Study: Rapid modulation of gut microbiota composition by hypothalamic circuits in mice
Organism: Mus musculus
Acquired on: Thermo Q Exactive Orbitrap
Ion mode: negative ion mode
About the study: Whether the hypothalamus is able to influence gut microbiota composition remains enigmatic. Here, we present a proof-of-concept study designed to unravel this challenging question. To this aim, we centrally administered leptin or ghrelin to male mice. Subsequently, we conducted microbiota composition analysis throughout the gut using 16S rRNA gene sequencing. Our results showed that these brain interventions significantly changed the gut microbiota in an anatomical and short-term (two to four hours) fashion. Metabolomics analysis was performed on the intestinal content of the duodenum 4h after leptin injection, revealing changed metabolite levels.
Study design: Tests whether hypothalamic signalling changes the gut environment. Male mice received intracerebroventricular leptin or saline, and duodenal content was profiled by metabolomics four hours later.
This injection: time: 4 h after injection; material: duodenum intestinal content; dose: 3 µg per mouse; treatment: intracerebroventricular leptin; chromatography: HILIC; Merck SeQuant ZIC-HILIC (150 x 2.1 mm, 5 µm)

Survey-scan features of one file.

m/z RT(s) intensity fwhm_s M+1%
144.9245 1301 4.1e4 71 -
153.9010 1301 2.8e4 23 -
88.0045 1304 5.9e4 168 -
313.9307 1308 4.9e4 26 -
94.9259 1308 4.4e4 32 -
113.0564 1308 4.3e4 55 -
147.9713 1311 4.0e4 36 -
286.9507 1311 3.8e4 32 -
262.9111 1311 2.8e4 52 -
264.9342 1314 4.4e4 61 -
162.8951 1314 3.2e4 32 -
272.9118 1314 2.9e4 23 -
282.9406 1314 2.8e4 29 -
90.9806 1317 3.2e5 19 -
194.0829 1317 2.9e4 48 -
244.9855 1317 2.9e4 71 -
161.8436 1321 7.9e4 151 -
316.8746 1321 3.7e4 132 -
279.2328 1324 4.3e4 68 -
256.9366 1324 3.0e4 16 -
214.9541 1327 3.2e4 36 -
146.0293 1327 2.4e4 19 -
399.2752 1330 3.4e4 39 -
90.9854 1334 5.4e4 65 -
175.0257 1334 3.8e4 84 -
206.9222 1334 3.1e4 29 -
168.8372 1337 1.2e5 32 -
174.8295 1337 5.1e4 23 -
172.9423 1337 4.5e4 122 -
196.9476 1337 3.5e4 19 -
224.0416 1337 2.8e4 26 -
90.9814 1340 3.9e5 77 -
170.8342 1340 1.5e5 35 -
172.8311 1340 9.0e4 32 -
199.8507 1340 4.9e4 32 -
183.8493 1340 3.6e4 42 -
197.8529 1343 1.1e5 35 -
104.0363 1343 6.5e4 61 -
216.8844 1343 3.9e4 48 -
257.9187 1343 2.5e4 42 -
195.8558 1346 8.1e4 35 -
88.9886 1346 4.3e4 74 -
145.0883 1346 3.6e4 74 -
127.9405 1346 3.5e4 58 -
68.9958 1350 3.6e5 19 -
182.9862 1350 2.3e5 26 -
143.8661 1350 1.2e5 158 -
326.9034 1350 9.8e4 116 -
316.9481 1350 4.0e4 84 -
127.0414 1350 3.8e4 32 -
193.0364 1350 3.5e4 19 -
208.9741 1350 2.4e4 19 -
166.8341 1353 9.7e4 51 -
182.9811 1353 8.6e4 35 -
188.9500 1353 7.9e4 93 -
188.8955 1353 7.2e4 93 -
213.9172 1356 4.9e4 35 -
292.8961 1356 3.6e4 90 -
187.1094 1356 3.5e4 26 -
185.8460 1356 2.7e4 19 -
163.8739 1359 6.1e4 158 -
255.8221 1359 5.4e4 161 -
157.8844 1359 5.4e4 35 -
128.8793 1359 4.6e4 219 -
279.2329 1359 3.7e4 42 -
146.9398 1363 2.6e5 711 -
92.0351 1363 1.0e5 743 -
188.9339 1363 7.2e4 51 -
102.9496 1363 4.9e4 42 -
135.9221 1363 4.5e4 113 -
160.8980 1363 4.0e4 68 -
163.9299 1363 3.9e4 71 -
113.0564 1363 3.9e4 48 -
94.9725 1366 1.2e5 701 -
173.9662 1366 2.6e4 19 -
90.9804 1369 2.8e5 19 -
90.9937 1369 1.9e5 19 -
182.9977 1369 1.0e5 45 -
229.0059 1369 7.4e4 32 -
187.8723 1369 5.1e4 42 -
115.0050 1369 3.8e4 48 -
333.8650 1369 3.7e4 26 -
124.0415 1369 3.7e4 55 -
191.8627 1369 3.2e4 71 -
182.9977 1372 1.2e5 113 -
84.9436 1372 5.8e4 389 -
155.8753 1372 4.2e4 106 -
138.8613 1375 5.4e4 35 -
394.8911 1375 4.9e4 74 -
182.8975 1375 4.7e4 138 -
195.9065 1375 3.9e4 77 -
302.9420 1375 3.8e4 55 -
346.0555 1375 3.5e4 67 -
258.9155 1379 2.0e5 138 -
265.8771 1379 5.2e4 74 -
130.9934 1379 4.6e4 151 -
214.9540 1379 3.8e4 48 -
153.9010 1379 3.6e4 26 -
216.8850 1379 3.4e4 35 -
144.0677 1382 3.9e4 45 -
